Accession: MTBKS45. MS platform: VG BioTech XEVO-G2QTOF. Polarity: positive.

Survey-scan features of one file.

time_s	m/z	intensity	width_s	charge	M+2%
538	286.908	3.4e2	2	-	-
539	519.325	4.5e2	2	-	-
539	160.982	3.8e2	1	-	-
539	165.985	3.4e2	1	-	-
540	182.963	3.7e2	5	-	-
540	115.966	3.8e2	1	-	-
540	186.981	5.8e2	1	-	-
540	223.989	4.4e2	3	-	-
540	169.975	4.2e2	1	-	-
540	284.915	4.4e2	1	-	-
540	90.498	3.5e2	1	-	-
540	199.990	3.4e2	1	-	-
541	156.991	4.6e2	2	-	-
541	284.910	5.4e2	3	-	-
541	110.521	3.6e2	2	-	-
542	243.885	3.5e2	1	-	-
542	89.503	3.5e2	1	-	-
542	98.512	4.4e2	0	-	-
542	241.884	4.1e2	1	-	-
543	91.504	7.4e2	2	-	-
543	102.128	3.9e2	4	-	-
543	128.952	4.0e2	3	-	-
543	143.959	5.3e2	2	-	-
544	223.991	3.6e2	2	-	-
544	154.991	4.0e2	1	-	-
544	284.912	5.2e2	8	-	-
545	89.510	3.9e2	1	-	-
545	243.885	3.7e2	2	-	-
546	99.513	5.5e2	1	-	-
546	171.150	4.4e2	1	1	-
546	98.513	3.8e2	1	-	-
546	182.964	3.7e2	1	-	-
547	89.507	7.5e2	2	-	-
547	171.147	3.8e2	2	-	-
547	165.984	3.8e2	1	-	-
547	156.992	4.1e2	2	-	-
547	241.885	3.7e2	1	-	-
547	171.151	4.2e2	1	-	-
547	169.979	3.5e2	1	-	-
547	91.504	7.4e2	2	-	-
548	223.990	3.9e2	3	-	-
548	186.982	6.6e2	10	-	-
548	143.960	3.7e2	3	-	-
548	141.984	7.3e2	1	-	-
548	131.534	4.7e2	2	-	-
548	223.986	3.7e2	1	-	-
549	99.514	4.1e2	2	-	-
549	90.502	7.1e2	1	-	-
550	140.999	3.8e2	1	-	-
550	243.885	4.0e2	1	-	-
551	186.987	5.4e2	0	-	-
551	131.535	4.1e2	0	-	-
551	171.147	3.6e2	1	-	-
551	156.993	3.8e2	3	-	-
552	143.959	3.9e2	3	-	-
552	116.071	5.4e2	1	-	-
552	156.989	3.6e2	2	-	-
553	141.960	4.7e2	5	-	-
553	182.963	4.3e2	4	-	-
553	116.072	5.9e2	1	-	-
553	141.957	3.9e2	1	-	-
553	91.508	5.2e2	1	-	-
553	223.989	4.0e2	1	-	-
554	182.988	4.5e2	1	-	-
554	284.910	4.2e2	0	-	-
554	90.497	4.0e2	2	-	-
554	182.984	3.9e2	1	-	-
555	140.997	6.9e2	3	-	-
555	186.981	7.3e2	1	-	-
555	131.535	4.8e2	0	-	-
555	241.885	4.6e2	2	1	-
555	116.072	6.1e2	6	-	-
556	102.129	4.5e2	1	-	-
556	98.512	3.4e2	0	-	-
556	110.521	3.4e2	1	-	-
556	223.990	4.1e2	2	-	-
556	89.505	5.4e2	1	-	-
556	428.375	3.4e2	2	-	-
557	91.501	4.4e2	2	-	-
557	158.002	4.3e2	1	-	-
557	284.911	5.5e2	2	-	-
557	397.384	3.7e2	1	-	-
557	131.534	5.2e2	2	-	-
558	99.513	3.4e2	2	-	-
558	256.918	3.5e2	1	-	-
559	223.993	3.7e2	1	-	-
559	90.499	3.7e2	1	-	-
560	182.986	5.1e2	6	-	-
560	286.910	3.4e2	1	-	-
560	91.506	4.6e2	1	-	-
560	156.991	3.6e2	2	-	-
560	110.523	4.4e2	1	-	-
560	223.991	5.1e2	2	-	-
561	143.960	4.3e2	1	-	-
561	186.980	7.2e2	2	-	-
562	171.151	3.7e2	4	-	-
563	284.913	4.6e2	3	1	54
563	131.534	4.3e2	1	-	-
563	90.498	5.9e2	4	-	-
563	89.504	4.1e2	0	-	-
564	171.148	3.4e2	1	-	-
564	520.335	5.3e2	1	-	-
564	182.988	4.5e2	1	-	-
564	243.887	4.3e2	2	-	-
564	284.912	5.3e2	2	-	-
565	130.968	3.5e2	4	-	-
565	141.962	3.4e2	1	-	-
565	110.522	4.4e2	1	-	-
565	520.340	4.4e2	1	-	-
565	223.990	4.4e2	6	-	-
565	102.129	4.9e2	2	-	-
565	99.513	3.6e2	2	-	-
566	182.963	4.2e2	1	-	-
566	140.996	6.6e2	4	-	-
566	143.960	4.4e2	2	-	-
567	114.020	3.4e2	1	-	-
567	89.509	4.4e2	1	-	-
567	156.991	3.9e2	1	-	-
567	114.016	3.5e2	0	-	-
568	160.984	4.1e2	2	-	-
568	256.920	3.6e2	1	-	-
569	130.967	3.4e2	2	-	-
570	143.960	4.1e2	3	-	-
570	200.199	4.0e2	1	-	-
570	171.150	4.0e2	1	-	-
570	156.990	3.7e2	1	-	-
570	142.992	3.6e2	0	-	-
570	160.983	4.7e2	1	-	-
570	89.508	6.5e2	1	-	-
571	182.964	4.5e2	1	-	-
571	109.522	3.5e2	1	-	-
571	182.985	6.0e2	1	-	-
571	131.535	4.9e2	1	-	-
571	91.496	3.8e2	1	-	-
571	243.886	3.7e2	1	-	-
572	165.985	4.0e2	1	-	-
572	116.070	5.6e2	1	-	-
573	256.917	3.3e2	1	-	-
573	131.532	3.7e2	2	-	-
573	142.992	3.8e2	1	-	-
573	116.072	5.7e2	3	-	-
574	141.960	4.2e2	1	-	-
574	99.513	4.3e2	3	-	-
574	182.986	4.2e2	7	-	-
574	171.151	3.9e2	1	-	-
574	128.952	3.5e2	0	-	-
575	91.008	3.7e2	1	-	-
575	116.071	6.6e2	2	-	-
575	223.990	6.0e2	3	-	-
576	284.911	5.5e2	5	-	-
576	165.981	3.5e2	1	-	-
576	186.956	6.6e2	5	-	-
576	156.992	4.5e2	1	-	-
576	243.885	4.3e2	1	-	-
576	478.293	4.0e2	1	-	-
577	521.348	4.0e2	2	-	-
577	115.965	3.6e2	1	-	-
578	102.128	4.9e2	2	-	-
578	132.533	3.8e2	1	-	-
578	141.958	4.0e2	2	-	-
578	131.535	4.3e2	1	-	-
578	112.517	5.4e2	1	-	-
579	160.983	4.0e2	1	-	-
579	223.990	7.0e2	0	-	-
579	256.916	3.4e2	2	-	-
579	116.070	5.6e2	1	-	-
579	182.962	4.7e2	3	-	-
580	186.956	6.5e2	2	-	-
580	182.962	5.1e2	3	-	-
580	102.130	3.9e2	2	-	-
580	143.960	4.0e2	2	-	-
581	171.151	3.4e2	1	-	-
581	243.887	3.4e2	3	-	-
581	182.987	4.6e2	1	-	-
581	99.513	4.1e2	1	-	-
582	131.534	4.8e2	1	-	-
582	267.171	4.0e2	3	-	-
582	102.130	4.1e2	0	1	-
582	284.912	7.3e2	4	-	-
583	201.978	3.4e2	1	-	-
583	256.918	4.6e2	1	-	-
583	186.958	7.5e2	1	-	-
584	131.534	4.8e2	1	-	-
584	141.960	4.7e2	3	-	-
584	575.504	3.6e2	1	-	-
584	99.513	3.6e2	3	-	-
584	195.995	3.5e2	1	-	-
585	284.918	3.5e2	1	-	-
585	267.175	3.4e2	1	-	-
585	126.974	3.5e2	1	-	-
585	223.990	6.1e2	1	-	-
585	195.992	3.8e2	1	-	-
585	284.906	3.6e2	2	-	-
586	91.499	5.3e2	1	-	-
586	204.139	6.4e2	4	-	-
586	174.960	3.7e2	1	-	-
587	235.169	5.0e2	1	-	-
587	182.987	4.1e2	1	-	-
587	243.882	3.8e2	2	-	-
587	90.497	4.3e2	1	-	-
